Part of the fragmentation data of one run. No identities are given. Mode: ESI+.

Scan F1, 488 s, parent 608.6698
608.6697 / 100; 606.6677 / 3; 606.4878 / 2; 605.5234 / 1; 605.4576 / 1; 605.4116 / 2; 591.6583 / 2; 590.6626 / 8; 357.3895 / 1; 356.3802 / 2; 354.3310 / 1; 353.3903 / 8; 352.3867 / 19; 339.3705 / 1; 300.3170 / 2; 297.3214 / 9; 296.3214 / 21; 237.0952 / 2; 235.1138 / 1; 197.0593 / 2; 193.0987 / 1; 123.0909 / 2

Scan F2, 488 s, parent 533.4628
533.4626 / 100; 531.4763 / 3; 531.4380 / 3; 531.3873 / 4; 531.3418 / 3; 530.4850 / 3; 530.4560 / 1; 329.1392 / 1; 282.2655 / 1; 237.0917 / 1; 208.1910 / 3; 137.0304 / 1; 97.0730 / 1

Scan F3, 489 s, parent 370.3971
370.3972 / 100; 368.4180 / 4; 368.3869 / 2; 353.3855 / 6; 352.3846 / 19; 324.3134 / 1; 197.0590 / 1

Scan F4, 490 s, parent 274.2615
274.2612 / 100; 272.2484 / 6; 256.2486 / 16; 254.2327 / 6; 106.0579 / 7; 88.0447 / 7

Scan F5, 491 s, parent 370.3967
370.3966 / 100; 368.4175 / 5; 368.3792 / 1; 353.3929 / 3; 352.3849 / 22; 197.0645 / 1; 85.0703 / 1

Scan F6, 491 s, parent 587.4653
587.4631 / 100; 585.5907 / 4; 585.4510 / 39; 585.3323 / 4; 584.5049 / 7; 567.4606 / 3; 558.0180 / 5; 529.3866 / 4; 332.2193 / 12; 331.2139 / 64

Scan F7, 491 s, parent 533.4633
533.4641 / 100; 531.4755 / 6; 531.3806 / 9; 530.4800 / 5; 530.4257 / 6; 515.2695 / 2; 491.4172 / 2; 475.3314 / 2; 237.0967 / 2; 123.0935 / 4

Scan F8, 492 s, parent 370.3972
370.3965 / 100; 368.4156 / 5; 353.3882 / 4; 352.3843 / 23; 85.0710 / 1

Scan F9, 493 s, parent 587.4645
587.4636 / 100; 585.4492 / 21; 584.4977 / 3; 558.0187 / 8; 332.2185 / 11; 331.2133 / 58; 311.2861 / 2; 177.0336 / 3

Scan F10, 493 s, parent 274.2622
274.2612 / 100; 272.1366 / 5; 257.2545 / 5; 256.2504 / 15; 254.2352 / 14; 191.0667 / 5; 106.0589 / 8; 102.0640 / 4; 88.0468 / 9; 70.0335 / 7

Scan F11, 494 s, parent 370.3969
370.3970 / 100; 368.4182 / 7; 368.2030 / 1; 353.3885 / 7; 352.3854 / 23; 221.1006 / 1; 62.0268 / 1

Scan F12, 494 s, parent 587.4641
587.4649 / 100; 585.5167 / 5; 585.4431 / 4; 558.0220 / 5; 332.2198 / 13; 331.2146 / 64

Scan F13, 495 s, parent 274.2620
274.2621 / 100; 256.2507 / 11; 254.2341 / 10; 230.1265 / 8; 212.2213 / 5; 106.0573 / 11; 88.0464 / 6; 70.0314 / 6

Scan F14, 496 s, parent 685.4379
685.4366 / 100; 683.5939 / 1

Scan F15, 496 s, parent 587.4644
587.4643 / 100; 585.4882 / 4; 558.0177 / 3; 332.2179 / 11; 331.2150 / 69; 283.2605 / 3

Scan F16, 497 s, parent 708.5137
706.6017 / 6; 705.6063 / 8; 665.4617 / 10; 664.4548 / 31; 663.4546 / 61; 609.3997 / 9; 608.3928 / 40; 607.3908 / 90; 553.3345 / 6; 552.3320 / 35; 551.3273 / 100; 497.2645 / 6; 496.2651 / 31; 495.2618 / 79; 440.2005 / 4; 439.1989 / 14

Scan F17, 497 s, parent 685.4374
685.4374 / 100

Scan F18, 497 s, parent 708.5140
706.6052 / 4; 705.6041 / 6; 665.4551 / 7; 664.4562 / 34; 663.4545 / 70; 609.3956 / 10; 608.3930 / 46; 607.3929 / 100; 553.3350 / 9; 552.3301 / 33; 551.3259 / 100; 497.2696 / 5; 496.2647 / 29; 495.2623 / 89; 439.1970 / 10

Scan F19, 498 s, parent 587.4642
587.4627 / 100; 585.5488 / 2; 585.4839 / 9; 558.0086 / 4; 333.2213 / 3; 332.2180 / 11; 331.2155 / 56; 283.2561 / 2; 209.0978 / 3; 137.0304 / 2; 133.0751 / 2

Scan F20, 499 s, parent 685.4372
685.4371 / 100

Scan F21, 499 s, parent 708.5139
705.6030 / 5; 665.4623 / 9; 664.4585 / 33; 663.4545 / 77; 609.3936 / 9; 608.3962 / 42; 607.3903 / 90; 553.3347 / 7; 552.3308 / 37; 551.3269 / 100; 497.2717 / 6; 496.2659 / 28; 495.2628 / 84; 440.2047 / 5; 439.1984 / 15

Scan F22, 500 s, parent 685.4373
685.4367 / 100

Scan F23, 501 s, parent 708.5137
705.6005 / 5; 665.4631 / 8; 664.4570 / 36; 663.4537 / 69; 609.3959 / 8; 608.3924 / 38; 607.3909 / 90; 553.3350 / 7; 552.3304 / 41; 551.3268 / 100; 497.2698 / 4; 496.2658 / 24; 495.2625 / 87; 439.1979 / 15

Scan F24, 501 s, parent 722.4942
686.4404 / 30; 685.4368 / 100; 664.4573 / 4; 663.4528 / 9; 608.3944 / 5; 607.3912 / 12; 552.3289 / 5; 551.3270 / 15; 496.2660 / 4; 495.2624 / 13

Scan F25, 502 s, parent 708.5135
665.4614 / 7; 664.4575 / 32; 663.4532 / 63; 609.3965 / 7; 608.3943 / 40; 607.3912 / 86; 553.3318 / 8; 552.3305 / 36; 551.3268 / 100; 497.2685 / 4; 496.2675 / 30; 495.2627 / 82; 439.1990 / 18

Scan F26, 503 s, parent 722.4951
686.4405 / 28; 685.4370 / 100; 663.4534 / 9; 608.3936 / 5; 607.3905 / 14; 552.3304 / 6; 551.3268 / 16; 496.2675 / 5; 495.2633 / 14

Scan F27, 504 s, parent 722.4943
686.4410 / 30; 685.4372 / 100; 664.4571 / 5; 663.4533 / 9; 608.3934 / 6; 607.3906 / 16; 552.3301 / 6; 551.3271 / 19; 496.2668 / 6; 495.2625 / 17

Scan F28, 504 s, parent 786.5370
664.4581 / 12; 663.4536 / 25; 608.3953 / 14; 607.3900 / 28; 552.3336 / 13; 551.3273 / 27; 496.2652 / 7; 495.2610 / 26; 125.0613 / 11; 124.0614 / 100

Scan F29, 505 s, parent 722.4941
686.4406 / 29; 685.4371 / 100; 664.4583 / 5; 663.4541 / 10; 608.3939 / 7; 607.3909 / 16; 552.3300 / 8; 551.3270 / 20; 496.2672 / 7; 495.2637 / 19; 439.1992 / 4

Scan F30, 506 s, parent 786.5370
664.4574 / 13; 663.4535 / 26; 608.3943 / 12; 607.3903 / 31; 552.3306 / 11; 551.3267 / 30; 496.2657 / 8; 495.2631 / 25; 439.1973 / 4; 125.0616 / 10; 124.0618 / 100

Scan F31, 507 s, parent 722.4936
686.4412 / 28; 685.4374 / 100; 664.4578 / 5; 663.4548 / 10; 608.3938 / 7; 607.3912 / 16; 552.3298 / 7; 551.3271 / 20; 496.2664 / 6; 495.2633 / 19; 439.1989 / 4

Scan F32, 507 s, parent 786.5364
664.4553 / 12; 663.4564 / 23; 608.3949 / 15; 607.3905 / 32; 552.3306 / 12; 551.3266 / 32; 496.2656 / 6; 495.2643 / 23; 125.0623 / 12; 124.0615 / 100

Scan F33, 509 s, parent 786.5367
664.4555 / 10; 663.4528 / 19; 608.3945 / 11; 607.3908 / 22; 552.3315 / 9; 551.3267 / 31; 496.2659 / 9; 495.2613 / 25; 125.0629 / 9; 124.0617 / 100

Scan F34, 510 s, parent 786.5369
664.4598 / 6; 663.4532 / 19; 608.3925 / 9; 607.3899 / 14; 552.3292 / 8; 551.3268 / 22; 496.2688 / 6; 495.2640 / 20; 125.0619 / 9; 124.0613 / 100; 122.0715 / 5

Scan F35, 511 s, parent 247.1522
165.0919 / 12; 148.0645 / 27; 125.0624 / 10; 124.0620 / 100; 107.0327 / 5

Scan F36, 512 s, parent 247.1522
165.0911 / 7; 148.0643 / 19; 125.0643 / 7; 124.0617 / 100; 107.0331 / 12

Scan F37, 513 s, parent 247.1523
165.0917 / 14; 148.0635 / 31; 125.0606 / 4; 124.0611 / 100; 107.0325 / 6; 83.0299 / 4

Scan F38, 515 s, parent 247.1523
165.0933 / 10; 148.0640 / 28; 125.0651 / 6; 124.0615 / 100; 107.0335 / 16; 83.0305 / 5

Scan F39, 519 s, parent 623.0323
623.0326 / 100; 620.7050 / 11; 620.4117 / 4; 558.0098 / 29; 541.0043 / 8; 540.0037 / 89; 477.9834 / 31; 475.9881 / 13; 457.9769 / 6; 455.9809 / 12; 415.9674 / 9; 413.9738 / 10; 395.9575 / 5; 393.9646 / 15; 351.9509 / 7; 331.9453 / 10; 309.9391 / 4; 289.9301 / 7; 269.9257 / 7; 247.9181 / 5; 125.9659 / 4

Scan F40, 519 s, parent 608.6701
608.6700 / 100; 606.6981 / 2; 606.6534 / 4; 606.5316 / 2; 605.5468 / 2; 605.5093 / 2; 591.6657 / 3; 590.6595 / 9; 356.3807 / 2; 353.3886 / 4; 352.3839 / 19; 324.3472 / 4; 300.3165 / 3; 297.3221 / 3; 296.3207 / 11

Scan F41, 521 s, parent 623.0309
623.0314 / 100; 620.7037 / 16; 620.5160 / 4; 559.0175 / 4; 558.0167 / 24; 541.0087 / 8; 540.0056 / 99; 477.9831 / 31; 475.9907 / 21; 457.9788 / 7; 455.9832 / 17; 415.9660 / 14; 413.9713 / 12; 393.9659 / 21; 373.9587 / 6; 353.9461 / 5; 351.9504 / 10; 331.9445 / 12; 329.9517 / 5; 311.9380 / 7; 289.9302 / 7; 245.9208 / 6

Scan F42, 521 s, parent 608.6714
608.6700 / 100; 606.6691 / 2; 606.5272 / 2; 606.4072 / 2; 605.5143 / 3; 605.4200 / 2; 591.6610 / 3; 590.6642 / 7; 411.3510 / 2; 357.3786 / 1; 356.3781 / 2; 353.3894 / 7; 352.3874 / 21; 338.3716 / 1; 311.2841 / 2; 300.3169 / 2; 297.3258 / 6; 296.3202 / 27; 265.0919 / 2; 190.0271 / 1

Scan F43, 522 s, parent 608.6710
608.6690 / 100; 606.6502 / 4; 606.4088 / 2; 605.4990 / 2; 605.3812 / 3; 591.6641 / 3; 590.6618 / 6; 437.1889 / 2; 356.3805 / 2; 353.3870 / 4; 352.3834 / 23; 337.1928 / 1; 323.1404 / 2; 300.3188 / 4; 297.3229 / 6; 296.3208 / 23; 283.2493 / 3; 123.0164 / 2; 85.0709 / 1

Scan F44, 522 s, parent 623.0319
623.0325 / 100; 620.7073 / 14; 620.5419 / 5; 558.0138 / 24; 541.0095 / 9; 540.0018 / 84; 477.9889 / 32; 475.9938 / 14; 457.9781 / 6; 455.9832 / 18; 415.9717 / 15; 414.9694 / 4; 413.9694 / 8; 393.9611 / 20; 353.9468 / 6; 352.9333 / 4; 351.9512 / 5; 331.9465 / 10; 291.9312 / 5; 289.9355 / 5; 288.9207 / 4; 186.9431 / 4

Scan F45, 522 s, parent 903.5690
903.5701 / 100; 887.5650 / 11; 886.5629 / 20; 885.5631 / 14; 662.3076 / 6; 661.3065 / 10; 635.2863 / 7; 608.2971 / 6; 607.2921 / 25; 606.2831 / 42; 576.2688 / 10; 575.2590 / 11; 548.2736 / 8; 522.2458 / 6; 521.2472 / 21; 520.2426 / 48; 519.2384 / 12; 515.2411 / 10; 505.2268 / 6; 493.2663 / 6; 492.2511 / 16; 460.2204 / 10

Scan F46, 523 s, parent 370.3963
370.3964 / 100; 368.4147 / 7; 353.3865 / 7; 352.3846 / 19

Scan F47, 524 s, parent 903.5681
903.5687 / 100; 901.5632 / 6; 887.5731 / 10; 886.5642 / 20; 885.5557 / 18; 703.3497 / 5; 662.3067 / 8; 661.3013 / 11; 635.2843 / 7; 608.2858 / 6; 607.2878 / 17; 606.2831 / 52; 593.2703 / 8; 576.2614 / 7; 575.2646 / 18; 548.2772 / 8; 521.2507 / 22; 520.2450 / 48; 519.2378 / 19; 505.2177 / 7; 492.2483 / 12; 460.2202 / 8

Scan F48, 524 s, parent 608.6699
608.6708 / 100; 606.6457 / 2; 606.4247 / 2; 605.5400 / 2; 605.4326 / 4; 592.6716 / 2; 591.6595 / 2; 590.6629 / 7; 356.3822 / 2; 353.3895 / 4; 352.3865 / 19; 338.3689 / 2; 324.3500 / 2; 324.1398 / 1; 300.3150 / 3; 297.3227 / 4; 296.3211 / 24; 282.3005 / 2; 237.1001 / 2; 223.0797 / 1; 181.0641 / 1

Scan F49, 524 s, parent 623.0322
623.0324 / 100; 620.7047 / 19; 558.0165 / 28; 541.0082 / 6; 540.0041 / 82; 495.9943 / 4; 478.9807 / 6; 477.9848 / 31; 475.9909 / 16; 457.9782 / 5; 455.9862 / 17; 416.9560 / 4; 415.9677 / 15; 413.9719 / 11; 393.9657 / 24; 351.9545 / 8; 331.9440 / 9; 329.9475 / 5; 292.9124 / 5; 274.9225 / 5; 269.9231 / 7; 204.9560 / 5

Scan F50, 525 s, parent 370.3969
370.3970 / 100; 368.4153 / 6; 353.3859 / 5; 352.3850 / 17; 324.3170 / 1; 295.1392 / 1

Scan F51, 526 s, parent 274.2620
274.2607 / 100; 257.2556 / 10; 256.2526 / 12; 254.2323 / 17; 230.2285 / 6; 212.2169 / 6; 138.0725 / 5; 106.0579 / 13; 88.0462 / 13

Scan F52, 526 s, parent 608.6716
608.6694 / 100; 606.6569 / 3; 606.5197 / 2; 606.4266 / 2; 605.4973 / 3; 605.4142 / 3; 605.3786 / 3; 591.6605 / 2; 590.6533 / 5; 588.4676 / 2; 543.2916 / 2; 356.3848 / 2; 353.3912 / 5; 352.3860 / 25; 300.3131 / 1; 297.3215 / 5; 296.3212 / 23; 283.2541 / 2; 261.1324 / 2; 237.0943 / 2; 209.0596 / 2; 193.0649 / 2

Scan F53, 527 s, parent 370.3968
370.3975 / 100; 368.4177 / 7; 353.3901 / 6; 352.3855 / 18

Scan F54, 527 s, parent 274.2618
274.2615 / 100; 256.2501 / 30; 254.2337 / 11; 212.2212 / 9; 106.0591 / 5; 88.0456 / 14

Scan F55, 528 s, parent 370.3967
370.3965 / 100; 368.4170 / 9; 368.3237 / 2; 353.3898 / 7; 352.3836 / 24

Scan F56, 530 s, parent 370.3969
370.3968 / 100; 368.4189 / 11; 353.3869 / 2; 352.3859 / 17

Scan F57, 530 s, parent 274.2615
274.2623 / 100; 256.2481 / 22; 254.2318 / 10; 230.2310 / 6; 230.1239 / 5; 106.0604 / 11; 88.0454 / 5

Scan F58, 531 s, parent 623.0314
623.0327 / 98; 621.4194 / 6; 620.7068 / 18; 558.0140 / 29; 541.0089 / 7; 540.0021 / 100; 477.9887 / 36; 475.9877 / 25; 457.9768 / 7; 455.9846 / 16; 415.9634 / 15; 413.9692 / 10; 395.9566 / 7; 393.9614 / 13; 353.9514 / 6; 351.9485 / 10; 340.3539 / 5; 331.9456 / 17; 309.9403 / 5; 290.9187 / 5; 289.9305 / 7; 274.9183 / 6

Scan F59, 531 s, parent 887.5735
887.5729 / 100; 885.5530 / 3; 855.5535 / 1; 827.5487 / 3; 811.5720 / 1; 610.2761 / 1; 609.2734 / 3; 593.2820 / 4; 592.2686 / 3; 591.2641 / 1; 576.2668 / 1; 575.2654 / 2; 547.2809 / 1; 533.2487 / 1; 531.2425 / 1; 516.2510 / 1; 515.2427 / 1; 473.2260 / 1; 459.2140 / 1

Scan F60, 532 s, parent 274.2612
274.2614 / 100; 272.2528 / 5; 257.2508 / 8; 256.2486 / 18; 254.2323 / 18; 230.2298 / 7; 212.2198 / 9; 175.0658 / 5; 102.0639 / 7; 100.0481 / 7; 70.0335 / 6

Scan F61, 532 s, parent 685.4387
685.4387 / 100; 683.5745 / 4; 668.6420 / 3; 667.6475 / 7; 666.6360 / 13; 649.6362 / 4; 648.6320 / 4; 384.3701 / 4; 360.0248 / 3; 355.0588 / 3; 301.2755 / 3; 300.2878 / 3; 299.0490 / 3; 283.2663 / 3; 282.2695 / 12; 264.2547 / 7

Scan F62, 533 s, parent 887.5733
887.5721 / 100; 885.7050 / 1; 885.5581 / 2; 883.7174 / 1; 870.5633 / 1; 869.5616 / 2; 828.5732 / 2; 827.5470 / 4; 811.5627 / 1; 610.2779 / 1; 609.2637 / 1; 594.2731 / 1; 593.2733 / 3; 592.2725 / 1; 591.2601 / 1; 576.2757 / 1; 575.2676 / 3; 533.2537 / 1; 516.2431 / 2; 515.2419 / 1

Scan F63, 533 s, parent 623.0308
623.0311 / 100; 621.4280 / 4; 620.7080 / 11; 559.0183 / 6; 558.0144 / 26; 541.0037 / 12; 540.0048 / 93; 477.9882 / 28; 475.9903 / 19; 455.9814 / 15; 415.9665 / 10; 413.9698 / 15; 393.9629 / 22; 373.9535 / 5; 353.9446 / 4; 351.9500 / 5; 331.9447 / 6; 329.9490 / 4; 292.9104 / 4; 291.9285 / 7; 287.9383 / 4; 274.9196 / 5

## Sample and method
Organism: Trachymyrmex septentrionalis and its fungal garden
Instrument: impact HD
Study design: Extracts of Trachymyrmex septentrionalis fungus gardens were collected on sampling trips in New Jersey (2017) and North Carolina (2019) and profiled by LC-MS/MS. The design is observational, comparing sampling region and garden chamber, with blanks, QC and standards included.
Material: fungus garden
Extract: dichloromethane:methanol 2:1
Latitude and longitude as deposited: 34.93 N, 79.35 W
Dataset: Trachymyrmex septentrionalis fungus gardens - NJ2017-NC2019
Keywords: Trachymyrmex septentrionalis, Fungus garden, Fungus-growing ants
